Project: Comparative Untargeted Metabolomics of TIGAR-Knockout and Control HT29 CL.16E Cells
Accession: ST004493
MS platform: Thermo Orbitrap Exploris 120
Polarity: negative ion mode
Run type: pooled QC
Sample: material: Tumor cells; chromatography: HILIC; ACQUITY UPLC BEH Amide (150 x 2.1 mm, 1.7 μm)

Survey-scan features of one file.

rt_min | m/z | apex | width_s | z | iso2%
0.53 | 242.1034 | 7.6e5 | 31 | - | -
0.53 | 212.0751 | 6.4e5 | 34 | - | -
0.53 | 293.2123 | 5.5e5 | 34 | - | -
0.53 | 171.8316 | 5.1e5 | 4 | - | -
0.53 | 171.1390 | 4.5e5 | 30 | - | -
0.54 | 119.0170 | 2.4e6 | 35 | - | -
0.54 | 132.8679 | 1.0e6 | 6 | - | -
0.55 | 158.9118 | 1.1e6 | 8 | - | -
0.55 | 78.9189 | 4.8e5 | 37 | - | -
0.56 | 601.3934 | 2.4e6 | 29 | - | -
0.56 | 297.2436 | 6.9e5 | 36 | - | -
0.56 | 239.1038 | 5.3e5 | 29 | - | -
0.56 | 295.1300 | 4.5e5 | 31 | - | -
0.56 | 182.9588 | 4.2e5 | 8 | - | -
0.57 | 162.9579 | 2.0e6 | 4 | - | -
0.57 | 183.9675 | 1.7e6 | 20 | - | -
0.57 | 626.4136 | 9.9e5 | 32 | - | -
0.58 | 76.9700 | 3.4e6 | 8 | - | -
0.58 | 300.9795 | 5.6e5 | 1 | - | -
0.58 | 137.9406 | 5.2e5 | 9 | - | -
0.58 | 264.9682 | 3.2e6 | 1 | - | -
0.58 | 210.9997 | 1.8e6 | 1 | - | -
0.58 | 85.9996 | 1.1e6 | 2 | - | -
0.58 | 89.0244 | 1.1e6 | 10 | - | -
0.58 | 249.9704 | 1.1e6 | 1 | - | -
0.58 | 337.9061 | 5.5e5 | 1 | - | -
0.58 | 346.8710 | 4.9e5 | 1 | - | -
0.58 | 348.8688 | 4.1e5 | 1 | 3 | -
0.59 | 167.8367 | 1.3e6 | 3 | - | -
0.59 | 597.1329 | 1.2e6 | 34 | - | -
0.59 | 312.2262 | 5.6e5 | 33 | - | -
0.59 | 210.0044 | 5.2e5 | 1 | - | -
0.59 | 184.0000 | 9.3e5 | 1 | - | -
0.59 | 603.3901 | 7.6e5 | 30 | - | -
0.59 | 594.1335 | 5.1e5 | 29 | - | -
0.59 | 197.0932 | 4.6e5 | 35 | - | -
0.60 | 121.0295 | 1.2e6 | 6 | - | -
0.60 | 171.8318 | 5.7e5 | 5 | - | -
0.60 | 277.1844 | 4.9e5 | 34 | - | -
0.60 | 105.9894 | 3.6e6 | 2 | - | -
